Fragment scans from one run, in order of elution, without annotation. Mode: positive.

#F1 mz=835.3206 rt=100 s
strong (>30%): 421.1587
medium (5-30%): 206.0424 208.0587 221.0661 222.0743 234.0745 403.1483
weak (<5%): 205.0714 341.1104 419.1125 437.1295

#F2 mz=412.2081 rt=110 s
strong (>30%): 271.1079 287.1028 299.1027 317.1136 335.1241
medium (5-30%): 166.0863 229.0976 243.1127 245.0922 257.0919 259.1074 281.0918 289.1192 305.1132
weak (<5%): 331.1276

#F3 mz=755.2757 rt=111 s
strong (>30%): 357.1065 389.1326
medium (5-30%): 313.1158
weak (<5%): 339.0953

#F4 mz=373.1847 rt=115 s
strong (>30%): 301.1249 373.1841
medium (5-30%): 86.0965 309.0873
weak (<5%): 120.8553 136.0755 163.0385 184.2220 203.1384 224.0908 281.0927 283.1064 329.1138 329.1544

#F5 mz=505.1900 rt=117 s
strong (>30%): 163.0397 181.0532
medium (5-30%): 145.0301 213.0673 287.1104 492.3391
weak (<5%): 246.7737 263.8926 326.3593

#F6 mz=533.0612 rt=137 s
strong (>30%): 385.0242 403.0349
medium (5-30%): 323.7212 397.0265 415.0325 421.0444 427.0352 445.0460 505.0655
weak (<5%): 81.0704 207.9925 217.1644 318.9767

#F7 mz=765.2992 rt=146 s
strong (>30%): 234.0740
medium (5-30%): 179.0556 228.0634 391.1479
weak (<5%): 733.2684

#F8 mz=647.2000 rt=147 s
strong (>30%): 603.2068 647.1946
medium (5-30%): 98.9782 202.0603 227.0539 271.0439 321.1542 561.1979
weak (<5%): 89.9428

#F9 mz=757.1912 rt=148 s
strong (>30%): 147.0443 329.0659
medium (5-30%): 119.0493 194.0815 212.0923 291.0857 299.0552 353.0660 359.1251 383.0777 395.0770 413.0862 431.0977 449.1097
weak (<5%): 91.0543 165.0549 182.0817 287.0555 311.0544 325.0699 335.1236 339.0866

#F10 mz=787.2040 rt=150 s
strong (>30%): 163.0393 177.0548 313.0706 343.0819
medium (5-30%): 145.0286 193.0498 283.0598 299.0551 307.0813 329.0659 339.0851 367.0819 379.0826 391.0815 397.0928 409.0925 427.1028 445.1131 463.1238
weak (<5%): 81.0338 135.0444 301.0717

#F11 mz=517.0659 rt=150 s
strong (>30%): 207.0657 369.0285 387.0398
medium (5-30%): 147.0438 175.0390 351.0183 381.0284 399.0389 405.0504 411.0397 429.0529 489.0729
weak (<5%): 75.0183 263.0437

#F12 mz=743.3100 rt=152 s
strong (>30%): 138.0546 182.0815 194.0817 206.0815 212.0923 301.1182 319.1307
medium (5-30%): 120.9031 146.0608 152.0714 259.1065 283.1091 309.0910 311.1013 315.1366 333.1449 343.1304 347.1239 428.0780 454.2549 494.1916 723.6183

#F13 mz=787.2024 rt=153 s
strong (>30%): 145.0286 163.0394 177.0549 329.0657 343.0821
medium (5-30%): 182.0822 214.1083 299.0563 313.0709 339.0852 353.0665 367.0822 383.0761 395.0765 397.0914 409.0924 413.0863 431.0994 445.1116 449.1086 463.1244
weak (<5%): 117.0334

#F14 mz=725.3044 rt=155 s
strong (>30%): 194.0814 204.0658 212.0920
medium (5-30%): 152.0708 166.0866 172.0394 182.0815 301.1182 315.1342 319.1290 325.1182 333.1446 357.1451
weak (<5%): 122.0598 138.0916 190.0504 200.0920 259.1080 283.1087 323.1021 343.1298 508.2071

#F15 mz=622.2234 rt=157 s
strong (>30%): 329.1111 474.1616
medium (5-30%): 302.1241 415.1481 443.1427
weak (<5%): 109.0260 167.0319 270.0974 271.1057 387.1175 442.1346 457.1584

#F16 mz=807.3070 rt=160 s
strong (>30%): 179.0556 248.0897
medium (5-30%): 148.0369 180.0633 405.1647 807.3101
weak (<5%): 226.1075 379.0912 394.1127

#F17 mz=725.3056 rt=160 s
strong (>30%): 182.0815 194.0815 204.0659 212.0921
medium (5-30%): 152.0708 166.0865 172.0395 283.1077 301.1181 315.1345 319.1286 323.1018 325.1187 333.1442 357.1449 508.2096
weak (<5%): 138.0916 190.0505 200.0923 259.1088 297.1238 343.1288

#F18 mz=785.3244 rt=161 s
strong (>30%): 226.1079 303.1342
medium (5-30%): 136.0760 182.0814 285.0866 311.1018 315.1339 319.1290 331.1291 332.1361 333.1449 339.0978 343.1297 349.1408 371.1235 534.1871 564.1996
weak (<5%): 271.1077 291.1336 351.1551 552.2005 671.2267

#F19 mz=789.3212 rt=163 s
strong (>30%): 252.1234
medium (5-30%): 182.0818 194.0812 206.0814 212.0921 214.1077 222.0783 237.0998 238.1067 301.1183 325.0822 341.1123 372.1310
weak (<5%): 246.9207 271.1088 329.1146 385.8048

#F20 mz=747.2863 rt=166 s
strong (>30%): 234.0737 361.0806 747.2853
medium (5-30%): 179.0558 317.0897 339.0934 393.1031 683.2322 715.2562
weak (<5%): 296.3124 318.1784 453.3528

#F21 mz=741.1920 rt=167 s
strong (>30%): 131.0493 147.0442 283.0603 313.0707 329.0661 337.0724
medium (5-30%): 177.0549 182.0816 194.0815 204.0669 212.0919 299.0564 347.1262 353.0671 367.0826 379.0819 383.0766 395.0751 397.0911 415.1028 431.0952 433.1142

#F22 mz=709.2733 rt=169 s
strong (>30%): 339.0980
medium (5-30%): 133.0287 138.0916 166.0866 175.0389 265.0980 293.0914 311.1024 321.0875 323.1030 325.1090 338.0901 341.1137 357.1086 369.1085 371.1246 495.1629 504.1760 536.2023
weak (<5%): 163.0395 356.1003 387.1178

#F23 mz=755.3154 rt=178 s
strong (>30%): 368.1015 369.1089 401.1355 566.2141
medium (5-30%): 220.0972 315.0982 341.1143 347.1249 387.1206 400.1240 534.1846 598.2197
weak (<5%): 138.0918 182.0816 234.1162 243.1138 306.0939 325.1167 508.1729 538.2158

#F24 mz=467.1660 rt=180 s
strong (>30%): 315.0977 316.1062 325.0816 385.1039
medium (5-30%): 227.0819 259.1076 271.1085 283.0717 287.1026 297.0864 299.1028 317.1120 329.1133 343.0940 357.1075 375.1177 399.1205 417.1293 435.1425 467.1723
weak (<5%): 272.1167 353.0784

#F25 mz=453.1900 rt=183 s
strong (>30%): 252.1232
medium (5-30%): 194.0814 206.0815 222.0765 237.0998 238.1076 253.1309 403.1507
weak (<5%): 176.0703 192.1020 210.1129 221.1052

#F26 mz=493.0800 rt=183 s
strong (>30%): 255.0163 493.0780
medium (5-30%): 179.0084 196.9739 243.0830 261.0957 272.9821 417.0685
weak (<5%): 85.0289 86.0006 157.0932 160.9976 180.1818 188.8162 196.1887 209.0489 243.9989 321.9087 341.0610 379.1011 387.8720

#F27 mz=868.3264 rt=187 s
strong (>30%): 563.1904
medium (5-30%): 164.0714 430.1414 492.1799 502.1597 564.1989 578.1758
weak (<5%): 136.0759 414.1480 431.1496 444.1583 460.1479 467.2935 470.1333 474.1684 520.1714 531.1609 534.1878 536.1667 546.1510 563.1084 851.1783

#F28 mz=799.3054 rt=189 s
strong (>30%): 182.0809 194.0815 212.0923 214.1081 329.1130 353.0769 369.1093 385.1053 400.1283
medium (5-30%): 152.0705 279.0756 307.0720 325.0825 331.1274 339.0975 357.1100 368.1011 371.0869 386.1100 387.1205 401.1352 432.1511

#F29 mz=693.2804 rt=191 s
strong (>30%): 218.0817 250.1077 287.1034 305.1131 339.1344
medium (5-30%): 136.0760 236.0923 241.0967 246.0767 276.0860 321.1237 351.0982 357.1457 371.1595 504.1768 536.2028
weak (<5%): 154.0499 158.0607 259.1084 264.0892 506.1946 643.2382

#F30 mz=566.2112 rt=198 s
strong (>30%): 163.0392 534.1878 566.2140
medium (5-30%): 145.0289 177.0552 178.0583 248.0919 306.0981 502.1613
weak (<5%): 85.0285 179.0605 276.0883 278.0660 301.7799 302.1045 325.0919 474.1634 528.6271

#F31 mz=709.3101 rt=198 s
strong (>30%): 194.0815 204.0656 212.0921
medium (5-30%): 152.0706 182.0816 301.1180 333.1447
weak (<5%): 96.9289 103.9631 150.0919 166.0869 200.0926 241.0974 279.0747 309.1242 315.1338 319.1292 478.1995 552.1998

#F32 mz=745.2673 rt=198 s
strong (>30%): 314.0625 329.0879 574.1804 588.1937 745.2656
medium (5-30%): 302.1009 542.1543 589.2027 701.2462
weak (<5%): 146.9908 163.0397 327.0960 457.4441 571.4470 641.2228 651.2238 707.5779

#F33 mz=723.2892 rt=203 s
strong (>30%): 566.2141
medium (5-30%): 248.0919 280.1181 306.0970 502.1615 534.1876
weak (<5%): 276.0866 278.0663 287.1022 301.1183 305.1124 442.1403 456.1591 474.1684

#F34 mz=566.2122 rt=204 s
strong (>30%): 534.1876 566.2142
medium (5-30%): 163.0394 248.0915 278.0670 306.0976 474.1656 502.1607
weak (<5%): 193.8826 207.0654 242.1040 259.1099 276.0863 280.1185 287.1038 293.0898 301.1169 303.0970 442.1423 444.1525 456.1574 506.1954

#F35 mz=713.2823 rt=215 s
strong (>30%): 542.1904 713.2793
medium (5-30%): 377.1108 510.1628 524.1804
weak (<5%): 163.0395 349.1236 468.7974 478.5652 556.2026 557.2130

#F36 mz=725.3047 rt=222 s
strong (>30%): 536.2038 568.2283 569.2392
medium (5-30%): 166.9082 174.1010 194.0824 233.0933 304.1170 311.1023 315.1350 325.1178 344.1382 357.1458 359.1238 374.1484 388.1293 389.1716 462.1685 504.1762 691.4781

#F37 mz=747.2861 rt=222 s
strong (>30%): 411.1530
medium (5-30%): 76.8873 76.9752 185.8007 330.3272 364.1015 365.1103 379.1275 397.1365 440.1151 472.1423 504.1677 568.2280 576.1950 708.8019

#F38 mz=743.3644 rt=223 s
strong (>30%): 683.3411 743.3687
medium (5-30%): 351.1418
weak (<5%): 595.2972 699.3058

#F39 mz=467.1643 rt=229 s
strong (>30%): 315.0977 343.0929
medium (5-30%): 178.0870 220.0965 255.0762 257.0921 260.0918 271.1087 273.0870 283.0721 287.1023 288.1122 301.0829 315.1327 316.1059 317.1137 329.1137 331.1300 343.1305 371.1245 375.1199 403.1101

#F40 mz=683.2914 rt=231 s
strong (>30%): 480.2358 535.2898 579.2793 639.2993 683.2901
medium (5-30%): 213.1104 291.2537 329.1555 347.1682 465.2102 479.2265
weak (<5%): 93.8941 134.8990

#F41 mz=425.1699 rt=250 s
strong (>30%): 393.1427
medium (5-30%): 361.1165 425.1682

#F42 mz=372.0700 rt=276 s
strong (>30%): 98.9844 174.9926
medium (5-30%): 251.0001
weak (<5%): 111.9521 276.2140 316.1257 327.0076 349.8723 350.2157

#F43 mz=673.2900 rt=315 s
strong (>30%): 184.0736 404.1986 613.2636 641.2620
medium (5-30%): 99.0899 185.0765 253.1341 264.8511 299.8996 492.2133 540.1837 549.2183 581.2402 623.2493 655.3919 673.2941

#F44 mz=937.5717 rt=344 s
strong (>30%): 253.1341 404.1968 492.2135 523.2339 599.2533 627.2444 659.2733
medium (5-30%): 135.8399 217.0328 282.8364 389.1743 400.1659 432.1924 505.2346 549.2155 691.2705
weak (<5%): 75.9585

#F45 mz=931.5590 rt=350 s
strong (>30%): 565.2463 566.2518 653.2619
medium (5-30%): 498.5083 533.2164 537.2503 551.2276 593.2341 621.2336
weak (<5%): 100.9417 122.9232 153.8945 229.2461 306.8613 331.1941

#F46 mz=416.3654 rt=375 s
strong (>30%): 151.0757 416.3654
medium (5-30%): 150.0679 152.0790 177.0914 178.0948 191.1070 192.1104 205.1228 206.1262
weak (<5%): 95.0857 123.0807 135.0804 165.0913

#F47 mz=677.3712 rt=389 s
strong (>30%): 677.3725
medium (5-30%): 606.2848 617.3471
weak (<5%): 337.9864 352.7655 379.9565 548.4745

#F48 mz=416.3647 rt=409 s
strong (>30%): 151.0756 416.3657
medium (5-30%): 150.0676 152.0831 191.1065

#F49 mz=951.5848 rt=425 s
strong (>30%): 613.2673 641.2625 919.5677
medium (5-30%): 168.9757 265.1348 325.1547 593.0015 595.2545 751.5759
weak (<5%): 142.0976 218.8872

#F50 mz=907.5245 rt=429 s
strong (>30%): 569.2043
medium (5-30%): 495.1671 496.1711 541.2057 597.1998 628.2160 629.2232
weak (<5%): 441.1944 467.1717 468.1812 601.2294

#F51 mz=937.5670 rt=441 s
strong (>30%): 253.1346 404.1974 492.2128 523.2354 599.2516 627.2456 659.2730
medium (5-30%): 400.1672 432.1911 460.1883 549.2090 650.1075

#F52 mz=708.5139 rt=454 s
strong (>30%): 383.1410 439.2037 495.2661 551.3287 607.3917 663.4541
medium (5-30%): 134.9818 327.0778 596.4695

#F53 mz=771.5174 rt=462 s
strong (>30%): 184.0735 195.0031
medium (5-30%): 86.0967 124.9997 185.0765 347.2583 365.2689 599.4991 659.5261 771.5098
weak (<5%): 81.0700 83.0858 176.9922 263.1992 385.2734

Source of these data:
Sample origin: Cucumis melo (melon)
MS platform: Q Exactive
Study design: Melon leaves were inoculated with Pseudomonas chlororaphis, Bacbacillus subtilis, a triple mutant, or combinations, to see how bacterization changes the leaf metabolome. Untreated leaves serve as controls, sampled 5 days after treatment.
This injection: treatment: co-inoculation Pseudomonas chlororaphis 1606 + Bacillus subtilis 3610; material: leaves; time: 5 days
Project: bacterized leaves
Keywords: Leaves changes after bacterization
